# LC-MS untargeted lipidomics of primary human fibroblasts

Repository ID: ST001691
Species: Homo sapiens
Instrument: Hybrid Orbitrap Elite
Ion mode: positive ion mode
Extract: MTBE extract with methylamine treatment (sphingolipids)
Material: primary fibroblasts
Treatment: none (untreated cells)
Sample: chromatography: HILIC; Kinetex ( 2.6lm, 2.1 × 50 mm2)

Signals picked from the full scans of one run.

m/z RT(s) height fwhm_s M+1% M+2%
638.608 160 5.8e4 117 46 -
666.639 161 3.4e4 109 - -
664.463 162 1.0e5 5 37 -
242.284 163 3.8e5 5 15 -
327.381 163 3.7e4 8 - -
303.228 164 3.1e4 5 - -
242.284 165 4.0e5 8 14 -
279.159 166 5.9e4 30 - -
658.510 167 1.4e5 7 34 7
672.343 168 4.3e5 5 28 5
655.316 168 2.2e5 5 32 5
644.494 168 6.2e4 7 35 -
728.405 168 2.9e4 5 54 -
677.298 168 2.7e4 5 - -
700.374 168 2.6e4 5 58 -
371.290 169 2.7e4 12 - -
492.404 170 2.5e4 86 - -
369.311 171 2.8e4 7 21 -
369.348 173 4.7e4 6 24 -
400.332 173 4.5e4 7 20 -
332.331 173 2.7e4 7 - -
352.248 174 3.2e4 40 - -
616.463 175 1.8e5 6 28 -
289.212 177 7.3e4 5 14 -
239.149 178 7.0e4 6 11 -
304.300 178 5.1e4 7 21 -
284.207 178 2.7e4 6 - -
256.176 178 2.6e4 6 - -
270.218 180 3.2e4 6 - -
708.490 181 9.5e4 5 49 -
367.332 181 8.4e4 20 27 -
352.296 181 3.5e4 7 24 -
321.254 181 3.6e4 8 15 -
287.081 182 2.7e5 139 - -
341.316 184 2.2e5 7 18 -
342.300 184 3.3e4 7 - -
702.536 185 1.2e5 6 37 7
466.175 185 1.7e5 4 18 -
449.149 186 3.7e4 3 - -
688.521 187 5.5e4 6 35 -
238.228 190 2.0e5 3 - -
660.489 190 1.8e5 4 31 6
252.244 190 6.0e4 5 15 -
339.301 192 6.4e5 5 - -
238.228 193 3.1e5 4 11 -
224.212 193 1.1e5 2 - -
295.311 193 4.6e4 5 30 -
265.228 193 3.6e4 5 29 -
752.516 194 7.3e4 3 45 -
736.543 195 3.3e4 29 - -
225.216 195 2.9e4 5 - -
210.197 196 1.9e5 3 - -
746.563 196 1.0e5 5 44 11
522.462 196 3.3e4 13 45 -
480.452 196 2.7e4 6 - -
279.093 197 1.7e5 38 - -
341.316 197 1.1e5 5 18 -
495.191 197 4.5e4 3 - -
331.209 197 3.8e4 8 - -
351.301 197 3.3e4 12 - -
269.205 197 3.3e4 7 - -
242.284 197 3.2e4 5 - -
231.067 197 2.7e4 3 - -
408.245 197 2.6e4 4 - -
732.547 198 5.2e4 4 36 -
339.301 199 6.7e5 8 20 -
283.175 199 4.4e4 4 - -
300.202 199 7.2e4 4 - -
214.253 199 4.8e4 5 - -
508.447 199 4.8e4 11 27 -
337.285 199 4.7e4 9 18 -
383.327 199 3.2e4 12 - -
356.264 199 3.1e4 4 - -
251.212 199 2.8e4 4 - -
357.311 199 2.7e4 7 27 -
704.516 200 1.5e5 4 39 -
213.171 200 9.6e4 5 - -
370.306 200 3.1e4 11 - -
481.175 201 5.7e4 3 - -
256.300 202 4.9e4 25 - -
796.542 202 4.6e4 3 - -
372.347 203 4.3e4 33 - -
495.191 203 3.9e4 3 - -
494.431 203 3.6e4 10 30 -
408.358 203 2.9e4 4 - -
790.589 204 1.1e5 4 45 -
400.378 204 5.9e4 29 23 -
480.416 204 4.9e4 8 - -
328.285 204 2.9e4 6 28 -
355.295 204 1.1e5 10 20 -
209.201 204 1.1e5 5 11 -
391.343 204 3.2e4 4 31 -
203.150 205 1.1e5 5 - -
346.222 205 9.2e4 4 18 -
481.175 205 7.2e4 3 - -
776.573 205 3.9e4 6 37 -
259.048 206 1.4e5 3 - -
748.542 207 1.2e5 3 39 -
275.212 207 6.4e4 4 - -
389.353 207 3.4e4 5 - -
344.228 208 5.7e4 4 13 -
721.507 208 5.1e4 26 - -
432.344 208 4.5e4 4 26 -
369.311 208 3.4e4 5 22 -
394.343 208 2.9e4 7 - -
363.312 209 2.5e5 4 18 -
393.359 209 7.0e4 5 24 -
376.332 209 3.1e4 5 23 -
361.321 209 2.5e5 5 21 3
355.332 210 5.9e5 3 23 2
366.312 210 2.0e5 4 22 -
834.615 210 5.9e4 4 45 -
363.337 210 2.9e4 4 28 -
263.093 210 2.7e4 6 - -
225.171 210 2.6e4 3 - -
365.328 211 4.5e5 5 19 6
341.280 211 1.6e5 7 17 -
334.285 211 9.7e4 4 23 -
410.374 211 9.3e4 4 24 -
269.234 211 4.6e4 3 - -
341.316 211 3.5e4 7 30 -
412.353 211 2.7e4 6 22 -
364.332 211 2.7e4 7 - -
820.599 211 2.6e4 7 55 -
379.307 212 5.1e4 7 - -
349.304 212 3.8e4 7 - -
380.291 212 3.5e4 6 22 -
327.301 213 1.2e6 2 2 4
352.296 213 1.5e5 4 19 -
792.568 213 8.4e4 3 42 -
376.307 213 3.7e4 5 - -
394.318 213 3.3e4 4 17 -
357.348 213 2.9e4 4 - -
255.218 213 6.3e4 3 - -
227.212 213 5.2e4 3 - -
233.057 213 3.9e4 4 - -
328.304 214 5.6e5 7 9 -
348.301 214 1.8e5 7 - -
327.303 214 6.5e4 3 32 -
213.196 214 6.2e4 3 - -
353.316 214 4.7e4 6 20 -
878.642 214 3.7e4 3 47 -
327.296 214 3.5e4 7 - -
322.285 214 2.9e4 6 - -
371.327 215 9.2e4 5 23 -
322.274 215 8.8e4 4 20 10
336.301 215 4.2e4 8 19 -
254.223 215 2.8e4 3 - -
337.296 215 2.5e4 4 - -
382.343 216 7.5e5 6 22 2
339.301 216 2.4e5 8 22 -
350.317 216 2.2e5 7 22 -
329.316 216 1.7e5 7 14 -
337.146 216 8.4e4 6 26 -
388.254 216 6.0e4 4 13 -
363.312 216 4.8e4 5 - -
399.068 216 4.3e4 4 - -
368.327 216 3.5e4 8 23 -
357.311 216 3.2e4 7 - -
323.281 217 1.1e5 3 - -
407.374 217 5.3e4 6 31 -
305.259 217 4.9e4 4 14 -
406.354 217 4.7e4 5 23 -
405.359 217 4.5e4 5 20 24
502.436 217 3.5e4 4 30 -
836.594 217 3.4e4 5 - -
241.202 218 9.1e4 4 - -
200.151 218 8.4e4 4 - -
380.327 218 5.6e4 4 27 -
359.290 218 4.0e4 6 25 30
488.421 218 4.4e4 7 47 -
298.260 218 3.5e4 3 - -
294.243 219 7.0e5 3 18 1
343.296 219 6.7e5 5 19 2
309.265 219 2.5e5 2 - -
384.322 219 1.3e5 7 19 -
277.216 219 1.1e5 3 13 -
466.175 219 9.7e4 2 - -
354.312 219 7.1e4 6 23 -
392.338 219 5.0e4 6 22 -
325.285 220 5.6e5 5 17 1
574.505 220 2.9e4 7 29 -
299.269 220 2.8e4 4 - -
284.245 221 7.9e4 3 - -
331.209 221 3.6e4 3 - -
283.249 221 3.3e4 2 - -
339.264 221 2.9e4 4 - -
364.296 221 2.8e4 9 - -
323.269 221 2.6e4 5 - -
481.175 222 1.1e5 3 - -
498.202 222 8.0e4 4 - -
474.405 222 3.2e4 4 - -
295.249 222 2.6e5 3 15 -
495.190 222 5.7e4 2 - -
432.280 222 4.5e4 5 21 -
366.311 222 3.2e4 8 28 -
268.238 222 2.6e4 2 - -
287.081 223 2.1e5 12 - -
270.229 223 8.7e4 3 - -
269.234 223 5.0e4 3 - -
546.474 223 2.8e4 6 42 -
460.390 224 6.4e4 4 26 -
363.312 225 4.5e4 4 17 -
394.354 226 1.4e5 3 23 -
213.171 226 4.8e4 3 - -
481.175 227 5.9e5 2 21 -
281.234 227 3.9e5 2 13 -
539.228 227 9.3e4 4 - -
498.201 227 8.1e4 2 - -
526.233 227 5.3e4 2 - -
294.254 227 3.8e4 3 - -
254.223 227 2.9e4 3 - -
256.213 227 3.4e5 3 - -
255.218 227 7.5e4 3 - -
476.306 227 3.1e4 13 27 -
280.238 230 1.1e5 3 - -
510.391 230 7.7e4 7 30 -
257.222 230 5.5e4 3 - -
721.507 230 4.0e4 26 50 -
213.196 230 2.8e4 3 - -
421.354 230 2.8e4 3 - -
241.202 231 8.4e4 2 - -
242.198 232 1.4e5 3 - -
268.221 232 4.3e4 3 - -
240.207 232 3.3e4 4 - -
520.332 232 3.0e4 11 25 -
345.134 232 1.3e5 17 11 -
242.223 232 3.9e4 2 - -
422.385 233 3.1e4 4 34 -
508.376 234 2.4e5 6 24 2
243.207 234 5.7e4 4 - -
266.223 235 1.4e5 3 17 -
202.180 235 7.9e4 3 - -
339.264 235 4.5e4 9 27 -
564.359 236 2.8e4 8 - -
253.202 236 3.3e4 3 - -
393.322 236 2.7e4 4 - -
227.187 237 5.5e4 3 - -
394.354 238 1.8e5 3 28 -
224.176 238 3.7e4 2 - -
229.191 238 3.1e4 3 - -
287.081 239 2.6e5 20 - -
482.360 241 3.2e5 5 25 3
252.207 241 8.0e4 3 - -
215.175 245 3.4e4 3 - -
287.081 246 3.0e5 10 - -
251.185 246 3.5e4 20 - -
287.081 248 3.0e5 4 - -
236.939 248 2.9e4 22 - -
279.093 255 1.2e5 43 - -
226.952 255 6.5e4 4 - -
331.209 255 3.4e4 11 26 -
294.939 255 3.7e4 3 - -
381.869 255 3.3e4 7 - -
273.167 255 3.1e4 5 - -
279.159 257 3.5e4 25 - -
287.081 264 2.9e5 3 - -
466.329 264 1.9e5 3 20 -
464.313 266 1.2e5 4 20 -
251.185 267 4.4e4 68 - -
452.313 267 3.5e4 4 19 -
287.081 269 3.5e5 7 - -
438.298 269 1.8e5 4 22 -
324.217 270 2.7e4 21 25 -
372.066 271 2.6e4 21 - -
523.854 271 2.5e4 3 - -
769.548 277 3.0e4 3 49 -
279.093 281 1.1e5 29 - -
279.159 281 4.4e4 48 - -
382.927 281 2.9e4 12 - -
287.081 282 3.0e5 6 - -
329.005 284 1.1e5 26 - -
327.008 287 1.2e5 50 12 -
287.081 288 3.2e5 7 - -
419.316 288 2.8e4 18 - -
287.081 304 3.2e5 17 - -
279.093 309 9.9e4 13 - -
467.159 310 8.1e4 4 17 -
484.186 310 3.4e4 4 32 -
399.068 310 2.7e4 4 27 -
331.209 319 3.0e4 8 - -
279.093 320 1.0e5 11 - -
287.081 324 2.9e5 3 - -
327.008 324 1.1e5 39 - -
329.005 324 1.1e5 51 - -
279.159 324 5.3e4 78 - -
279.093 329 1.1e5 12 - -
345.134 329 1.0e5 4 - -
337.146 329 5.7e4 3 - -
331.209 329 3.7e4 16 - -
399.068 329 2.5e4 7 - -
815.700 339 1.3e5 5 43 14
813.684 341 3.4e5 5 52 12
287.081 341 2.8e5 18 - -
811.669 341 8.2e4 6 48 -
279.093 343 1.5e5 14 - -
345.134 343 9.4e4 13 - -
787.669 343 8.3e4 5 56 21
799.669 343 4.0e4 7 49 -
399.068 343 3.3e4 3 - -
283.098 343 2.6e4 7 - -
785.653 344 3.8e4 6 49 -
705.591 349 1.3e5 5 44 11
731.606 354 4.6e4 5 44 -
287.081 355 2.7e5 13 - -
717.591 357 3.3e4 7 70 -
327.008 358 1.0e5 50 11 -
703.575 360 8.3e5 6 36 8
701.559 362 3.5e4 6 61 27
279.093 362 9.8e4 14 - -
689.559 362 3.1e4 6 32 -
287.081 365 2.5e5 4 - -
675.543 366 2.8e4 5 54 -
287.081 369 2.3e5 3 - -
279.093 370 9.3e4 6 - -
331.209 371 3.6e4 13 - -
287.081 374 2.6e5 9 - -
508.376 381 3.2e4 6 27 -
251.185 385 4.3e4 15 - -
287.081 386 2.8e5 8 - -
327.008 387 9.4e4 15 - -
506.360 387 4.4e4 5 21 -
329.005 390 7.8e4 5 - -
480.344 392 1.5e5 5 20 -
287.081 394 2.6e5 4 - -
279.093 395 8.3e4 7 - -
279.093 406 1.2e5 10 - -
345.134 406 1.0e5 11 11 -
331.209 406 6.2e4 3 - -
287.081 410 2.8e5 16 12 -
251.185 410 5.3e4 21 - -
279.093 413 1.5e5 5 - -
337.146 413 7.7e4 5 - -
273.167 413 4.4e4 4 - -
408.245 413 2.9e4 8 30 -
283.098 416 3.3e4 6 - -
311.129 416 3.3e4 11 14 46
279.093 417 1.3e5 6 - -
399.068 417 4.2e4 8 27 45
231.067 418 3.3e4 10 - -
269.205 418 2.6e4 13 - -
279.159 419 3.7e4 27 - -
494.812 420 5.7e4 5 - -
464.373 425 3.3e4 55 40 -
279.093 432 1.5e5 7 - -
337.146 432 6.7e4 3 - -
331.209 432 6.1e4 3 11 -
399.068 432 4.5e4 3 24 45
283.098 432 4.4e4 3 - -
408.245 432 3.0e4 5 - -
287.081 434 3.0e5 20 - -
287.081 441 2.7e5 6 - -
279.093 441 1.1e5 4 - -
287.081 448 2.8e5 6 - -
331.209 451 3.1e4 7 - -
231.067 452 3.2e4 6 - -
279.093 454 1.2e5 6 - -
287.081 456 2.3e5 8 - -
279.093 459 1.3e5 9 - -
231.067 477 4.3e4 3 - -
